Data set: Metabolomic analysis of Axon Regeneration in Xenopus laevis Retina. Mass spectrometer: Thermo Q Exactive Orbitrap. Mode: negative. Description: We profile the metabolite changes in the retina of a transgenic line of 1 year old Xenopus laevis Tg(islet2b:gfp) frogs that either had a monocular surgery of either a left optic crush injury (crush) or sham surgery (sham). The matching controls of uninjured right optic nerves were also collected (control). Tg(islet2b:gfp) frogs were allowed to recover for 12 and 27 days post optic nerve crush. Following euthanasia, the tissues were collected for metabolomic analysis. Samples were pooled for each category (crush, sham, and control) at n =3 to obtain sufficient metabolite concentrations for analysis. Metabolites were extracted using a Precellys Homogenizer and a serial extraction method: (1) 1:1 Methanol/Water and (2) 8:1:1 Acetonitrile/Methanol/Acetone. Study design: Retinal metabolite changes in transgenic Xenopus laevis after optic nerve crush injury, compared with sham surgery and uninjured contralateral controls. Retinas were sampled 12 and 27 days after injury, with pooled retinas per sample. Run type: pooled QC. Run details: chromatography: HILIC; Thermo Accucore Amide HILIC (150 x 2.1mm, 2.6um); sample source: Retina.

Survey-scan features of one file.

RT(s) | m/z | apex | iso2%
227 | 151.025 | 4.1e4 | -
227 | 129.975 | 2.4e4 | -
227 | 498.263 | 2.3e4 | -
227 | 500.278 | 1.8e4 | -
227 | 268.076 | 1.4e4 | -
227 | 164.004 | 1.3e4 | -
227 | 230.007 | 1.2e4 | -
227 | 112.982 | 1.2e4 | -
227 | 172.101 | 1.0e4 | -
227 | 140.985 | 8.9e3 | -
227 | 172.147 | 7.3e3 | -
227 | 267.953 | 6.7e3 | -
227 | 98.023 | 5.7e3 | -
227 | 183.004 | 5.6e3 | -
227 | 332.123 | 4.4e3 | -
227 | 116.927 | 4.0e3 | -
227 | 168.980 | 3.6e3 | -
228 | 184.019 | 5.8e3 | -
229 | 878.498 | 6.4e3 | -
229 | 789.446 | 6.2e3 | -
229 | 185.021 | 5.0e3 | -
229 | 604.299 | 4.7e3 | -
229 | 171.007 | 3.8e3 | -
230 | 180.972 | 6.6e4 | -
230 | 146.965 | 1.8e4 | -
230 | 182.022 | 1.7e4 | -
230 | 90.993 | 1.7e4 | -
230 | 172.111 | 1.3e4 | -
230 | 172.065 | 1.2e4 | -
230 | 172.027 | 9.1e3 | -
230 | 91.026 | 6.9e3 | -
230 | 384.161 | 5.5e3 | -
230 | 227.130 | 5.2e3 | -
230 | 264.934 | 5.1e3 | -
230 | 91.018 | 5.0e3 | -
230 | 209.041 | 4.3e3 | -
230 | 131.070 | 3.9e3 | -
230 | 332.922 | 3.6e3 | -
232 | 107.993 | 5.0e4 | -
232 | 75.007 | 9.5e3 | -
232 | 603.305 | 4.9e3 | -
232 | 94.989 | 4.6e3 | -
232 | 302.029 | 4.1e3 | -
233 | 186.001 | 6.8e4 | -
234 | 190.928 | 7.3e4 | -
234 | 105.018 | 6.7e4 | -
234 | 612.331 | 6.1e4 | 13
234 | 159.868 | 3.4e4 | -
234 | 137.008 | 3.2e4 | -
234 | 231.931 | 2.9e4 | -
234 | 316.948 | 1.8e4 | -
234 | 88.003 | 1.7e4 | -
234 | 321.103 | 1.7e4 | -
234 | 245.947 | 1.2e4 | -
234 | 164.004 | 9.9e3 | -
234 | 260.104 | 7.8e3 | -
234 | 260.039 | 7.1e3 | -
234 | 128.877 | 6.3e3 | -
234 | 309.101 | 5.5e3 | -
234 | 214.048 | 5.4e3 | -
234 | 133.991 | 5.1e3 | -
234 | 680.318 | 4.6e3 | -
234 | 100.904 | 4.5e3 | -
234 | 157.059 | 4.4e3 | -
234 | 161.071 | 4.4e3 | -
234 | 121.028 | 4.1e3 | -
234 | 259.963 | 3.9e3 | -
234 | 265.019 | 3.8e3 | -
235 | 566.346 | 3.9e4 | -
235 | 68.994 | 3.8e4 | -
235 | 540.331 | 1.8e4 | -
235 | 602.302 | 1.4e4 | -
235 | 538.315 | 1.4e4 | -
235 | 135.075 | 1.1e4 | -
235 | 87.007 | 1.1e4 | -
235 | 588.331 | 7.4e3 | -
235 | 131.034 | 6.9e3 | -
235 | 91.018 | 5.8e3 | -
235 | 160.006 | 5.7e3 | -
235 | 165.018 | 4.5e3 | -
235 | 116.034 | 4.4e3 | -
235 | 185.022 | 4.2e3 | -
238 | 173.084 | 8.5e4 | -
238 | 586.315 | 6.6e3 | -
239 | 190.928 | 6.1e4 | -
240 | 128.958 | 4.5e4 | -
240 | 144.991 | 3.9e4 | -
240 | 172.064 | 1.1e4 | -
240 | 127.000 | 4.6e3 | -
240 | 303.050 | 4.2e3 | -
241 | 186.001 | 6.5e4 | -
241 | 172.091 | 5.9e4 | -
241 | 187.860 | 4.4e4 | -
241 | 219.090 | 2.2e4 | -
241 | 164.004 | 1.1e4 | -
241 | 249.099 | 1.1e4 | -
241 | 192.928 | 1.1e4 | -
241 | 218.099 | 6.8e3 | -
241 | 629.321 | 6.7e3 | -
241 | 325.107 | 6.0e3 | -
241 | 187.018 | 5.2e3 | -
241 | 168.875 | 5.0e3 | -
241 | 163.985 | 4.5e3 | -
241 | 313.079 | 4.2e3 | -
241 | 92.974 | 4.1e3 | -
245 | 193.815 | 2.5e4 | -
245 | 178.017 | 6.8e3 | -
245 | 302.091 | 5.4e3 | -
245 | 245.989 | 3.7e3 | -
246 | 170.870 | 6.6e4 | -
246 | 157.871 | 6.2e4 | -
246 | 128.958 | 5.8e4 | -
246 | 172.867 | 4.8e4 | -
246 | 135.970 | 4.8e4 | -
246 | 144.991 | 4.6e4 | -
246 | 196.047 | 2.5e4 | -
246 | 161.841 | 2.5e4 | -
246 | 126.880 | 1.8e4 | -
246 | 203.947 | 1.5e4 | -
246 | 182.896 | 1.3e4 | -
246 | 114.989 | 1.2e4 | -
246 | 204.944 | 1.1e4 | -
246 | 159.981 | 1.1e4 | -
246 | 267.074 | 8.9e3 | -
246 | 174.864 | 8.2e3 | -
246 | 184.886 | 8.2e3 | -
246 | 167.931 | 6.3e3 | -
246 | 557.321 | 5.1e3 | -
247 | 187.860 | 6.9e4 | -
247 | 172.083 | 6.9e4 | -
247 | 68.994 | 3.9e4 | -
247 | 257.046 | 4.6e3 | -
247 | 139.006 | 4.3e3 | -
248 | 789.461 | 4.5e3 | -
249 | 94.989 | 4.4e3 | -
250 | 102.956 | 1.6e4 | -
250 | 75.007 | 5.8e3 | -
250 | 186.863 | 4.8e3 | -
251 | 198.808 | 8.6e4 | -
251 | 196.811 | 8.4e4 | -
251 | 189.857 | 8.2e4 | -
251 | 157.871 | 7.8e4 | -
251 | 180.972 | 7.7e4 | -
251 | 148.949 | 6.9e4 | -
251 | 150.041 | 6.1e4 | -
251 | 248.961 | 5.3e4 | -
251 | 172.993 | 4.2e4 | -
251 | 129.975 | 3.6e4 | -
251 | 145.941 | 2.7e4 | -
251 | 316.948 | 2.6e4 | -
251 | 146.938 | 2.4e4 | -
251 | 150.946 | 2.4e4 | -
251 | 130.983 | 2.3e4 | -
251 | 155.970 | 2.2e4 | -
251 | 305.963 | 2.1e4 | -
251 | 226.966 | 1.5e4 | -
251 | 384.936 | 1.5e4 | -
251 | 146.965 | 1.4e4 | -
251 | 272.959 | 1.4e4 | -
251 | 224.803 | 1.1e4 | -
251 | 135.912 | 1.1e4 | -
251 | 175.968 | 9.7e3 | -
251 | 309.958 | 9.7e3 | -
251 | 185.865 | 9.7e3 | -
251 | 191.854 | 9.2e3 | -
251 | 213.802 | 8.0e3 | -
251 | 241.758 | 7.3e3 | -
251 | 238.858 | 6.6e3 | -
251 | 87.716 | 6.4e3 | -
251 | 183.848 | 5.9e3 | -
251 | 144.894 | 5.7e3 | -
251 | 131.035 | 5.1e3 | -
251 | 170.872 | 4.1e3 | -
251 | 157.059 | 4.1e3 | -
253 | 221.842 | 4.3e3 | -
254 | 91.011 | 1.7e4 | -
254 | 172.109 | 9.5e3 | -
255 | 228.994 | 2.0e4 | -
255 | 87.719 | 1.3e4 | -
255 | 109.982 | 9.4e3 | -
255 | 87.719 | 6.6e3 | -
255 | 87.716 | 5.6e3 | -
256 | 195.804 | 1.7e4 | -
256 | 87.717 | 9.5e3 | -
256 | 368.084 | 9.0e3 | -
256 | 789.438 | 7.1e3 | -
256 | 91.876 | 5.0e3 | -
257 | 138.859 | 6.3e4 | -
257 | 195.805 | 5.9e4 | -
257 | 138.920 | 4.8e4 | -
257 | 157.872 | 4.7e4 | -
257 | 256.822 | 4.1e4 | -
257 | 258.819 | 3.1e4 | -
257 | 217.865 | 2.6e4 | -
257 | 156.056 | 2.5e4 | -
257 | 299.866 | 2.4e4 | -
257 | 186.018 | 2.3e4 | -
257 | 160.838 | 2.2e4 | -
257 | 107.985 | 2.2e4 | -
257 | 197.801 | 2.2e4 | -
257 | 224.077 | 1.5e4 | -
257 | 197.799 | 1.5e4 | -
257 | 129.993 | 1.3e4 | -
257 | 131.990 | 1.3e4 | -
257 | 89.023 | 1.1e4 | -
257 | 188.015 | 1.0e4 | -
257 | 259.050 | 9.6e3 | -
257 | 260.816 | 9.0e3 | -
257 | 130.888 | 8.8e3 | -
257 | 195.781 | 7.5e3 | -
257 | 142.914 | 7.4e3 | -
257 | 261.144 | 7.4e3 | -
257 | 293.114 | 6.4e3 | -
258 | 221.842 | 1.0e4 | -
258 | 128.891 | 5.9e3 | -
258 | 157.063 | 4.8e3 | -
260 | 94.989 | 9.4e3 | -
260 | 293.176 | 5.3e3 | -
261 | 94.924 | 1.8e4 | -
261 | 125.872 | 1.4e4 | -
261 | 126.979 | 9.0e3 | -
261 | 181.838 | 7.5e3 | -
261 | 162.833 | 5.2e3 | -
262 | 138.920 | 5.4e4 | -
262 | 140.917 | 3.8e4 | -
262 | 92.927 | 3.1e4 | -
262 | 206.842 | 1.1e4 | -
262 | 154.898 | 1.1e4 | -
262 | 556.317 | 9.2e3 | -
262 | 70.945 | 9.1e3 | -
262 | 789.479 | 8.9e3 | -
262 | 118.000 | 8.6e3 | -
262 | 337.081 | 6.0e3 | -
263 | 162.841 | 2.5e4 | -
263 | 160.837 | 8.3e3 | -
263 | 87.720 | 8.2e3 | -
263 | 151.025 | 4.1e3 | -
266 | 568.268 | 7.8e4 | -
266 | 195.815 | 7.3e4 | -
266 | 195.806 | 7.0e4 | -
266 | 203.844 | 6.9e4 | -
266 | 179.841 | 6.9e4 | -
266 | 177.844 | 6.8e4 | -
266 | 161.849 | 6.8e4 | -
266 | 163.846 | 6.4e4 | -
266 | 180.972 | 5.9e4 | -
266 | 138.859 | 5.7e4 | -
266 | 215.868 | 4.9e4 | -
266 | 211.830 | 4.2e4 | -
266 | 157.862 | 4.1e4 | -
266 | 159.859 | 2.6e4 | -
266 | 162.842 | 2.5e4 | -
266 | 316.948 | 1.9e4 | -
266 | 164.839 | 1.9e4 | -
266 | 165.843 | 1.8e4 | -
266 | 127.869 | 1.4e4 | -
266 | 136.909 | 1.3e4 | -
266 | 170.943 | 1.3e4 | -
266 | 166.017 | 1.3e4 | -
266 | 789.463 | 1.2e4 | -
266 | 149.950 | 1.2e4 | -
266 | 118.930 | 1.1e4 | -
266 | 162.965 | 1.0e4 | -
266 | 229.884 | 9.8e3 | -
266 | 175.968 | 9.2e3 | -
266 | 116.927 | 8.9e3 | -
266 | 197.790 | 8.3e3 | -
266 | 153.991 | 7.3e3 | -
266 | 144.034 | 7.0e3 | -
266 | 89.023 | 6.9e3 | -
266 | 465.718 | 6.5e3 | -
266 | 879.175 | 6.4e3 | -
266 | 72.942 | 6.3e3 | -
266 | 130.956 | 6.2e3 | -
266 | 135.075 | 5.4e3 | -
266 | 128.998 | 5.3e3 | -
266 | 119.993 | 5.1e3 | -
267 | 156.056 | 2.1e4 | -
267 | 170.832 | 5.7e3 | -
267 | 300.031 | 4.5e3 | -
268 | 172.084 | 5.2e4 | -
268 | 199.799 | 4.6e4 | -
268 | 194.103 | 2.8e4 | -
268 | 162.835 | 2.6e4 | -
268 | 261.813 | 2.3e4 | -
268 | 297.869 | 2.1e4 | -
268 | 129.975 | 1.6e4 | -
268 | 199.798 | 1.6e4 | -
268 | 219.845 | 1.3e4 | -
268 | 238.931 | 1.0e4 | -
268 | 259.050 | 9.1e3 | -
268 | 84.008 | 9.0e3 | -
268 | 222.811 | 7.9e3 | -
268 | 301.863 | 7.6e3 | -
268 | 184.886 | 7.4e3 | -
268 | 172.065 | 7.1e3 | -
268 | 216.937 | 7.0e3 | -
268 | 220.856 | 6.9e3 | -
268 | 254.106 | 6.4e3 | -
269 | 174.045 | 4.6e4 | -
269 | 176.042 | 3.4e4 | -
269 | 184.074 | 2.8e4 | -
269 | 208.837 | 2.4e4 | -
269 | 104.953 | 1.6e4 | -
269 | 208.069 | 1.2e4 | -
269 | 116.003 | 1.2e4 | -
269 | 186.071 | 1.1e4 | -
269 | 119.946 | 1.0e4 | -
269 | 199.775 | 7.2e3 | -
269 | 210.834 | 6.8e3 | -
269 | 220.100 | 6.7e3 | -
269 | 213.982 | 6.2e3 | -
269 | 130.991 | 5.8e3 | -
269 | 436.071 | 5.3e3 | -
269 | 288.088 | 4.3e3 | -
270 | 84.950 | 7.8e4 | -
270 | 197.835 | 1.3e4 | -
270 | 197.882 | 6.4e3 | -
271 | 197.780 | 1.6e4 | -
271 | 91.012 | 1.2e4 | -
271 | 172.111 | 8.5e3 | -
271 | 384.936 | 8.4e3 | -
271 | 90.994 | 8.3e3 | -
272 | 250.112 | 8.2e4 | -
272 | 499.723 | 5.1e4 | -
272 | 169.873 | 4.9e4 | -
272 | 497.726 | 4.6e4 | -
272 | 501.720 | 3.9e4 | -
272 | 253.827 | 3.2e4 | -
272 | 220.814 | 2.6e4 | -
272 | 423.207 | 2.5e4 | -
272 | 135.970 | 2.5e4 | -
272 | 181.899 | 1.9e4 | -
272 | 231.071 | 1.7e4 | -
272 | 418.081 | 1.5e4 | -
272 | 146.938 | 1.3e4 | -
272 | 195.839 | 1.1e4 | -
272 | 395.176 | 1.0e4 | -
272 | 318.087 | 1.0e4 | -
272 | 121.003 | 9.3e3 | -
272 | 237.099 | 8.9e3 | -
272 | 277.131 | 7.7e3 | -
272 | 131.035 | 6.1e3 | -
272 | 387.078 | 5.9e3 | -
272 | 253.112 | 5.1e3 | -
272 | 199.835 | 4.9e3 | -
272 | 118.991 | 4.6e3 | -
272 | 329.153 | 4.5e3 | -
273 | 179.841 | 6.0e4 | -
273 | 179.902 | 5.2e4 | -
273 | 195.816 | 3.8e4 | -
273 | 174.955 | 3.8e4 | -
273 | 258.819 | 3.3e4 | -
273 | 171.870 | 3.3e4 | -
273 | 265.851 | 3.1e4 | -
273 | 150.946 | 3.0e4 | -
273 | 215.138 | 2.2e4 | -
273 | 206.840 | 2.1e4 | -
273 | 124.990 | 1.4e4 | -
273 | 197.733 | 1.2e4 | -
273 | 594.322 | 1.2e4 | -
273 | 195.737 | 1.2e4 | -
273 | 90.979 | 1.1e4 | -
273 | 264.135 | 6.6e3 | -
273 | 199.777 | 6.1e3 | -
273 | 243.755 | 4.4e3 | -
276 | 209.004 | 5.3e3 | -
277 | 138.859 | 8.3e4 | -
277 | 222.080 | 7.7e4 | -
277 | 190.928 | 6.8e4 | -
277 | 236.096 | 6.7e4 | -
277 | 157.872 | 5.2e4 | -
277 | 199.800 | 5.0e4 | -
277 | 180.899 | 4.7e4 | -
277 | 209.061 | 3.1e4 | -
277 | 156.056 | 2.6e4 | -
277 | 495.729 | 2.2e4 | -
277 | 189.857 | 2.0e4 | -
277 | 249.942 | 2.0e4 | -
277 | 225.897 | 1.6e4 | -
277 | 251.115 | 1.5e4 | -
277 | 503.717 | 1.4e4 | -
277 | 204.943 | 1.2e4 | -
277 | 211.058 | 1.0e4 | -
277 | 345.183 | 8.9e3 | -
277 | 174.864 | 8.7e3 | -
277 | 129.055 | 8.3e3 | -
277 | 263.115 | 6.4e3 | -
277 | 188.933 | 5.6e3 | -
277 | 151.026 | 5.4e3 | -
277 | 117.019 | 5.4e3 | -
277 | 259.823 | 5.0e3 | -
277 | 144.894 | 3.9e3 | -
278 | 107.993 | 2.6e4 | -
280 | 105.018 | 5.6e4 | -
280 | 102.956 | 2.8e4 | -
280 | 252.109 | 2.7e4 | -
280 | 179.841 | 2.2e4 | -
280 | 137.008 | 2.1e4 | -
280 | 104.953 | 1.4e4 | -
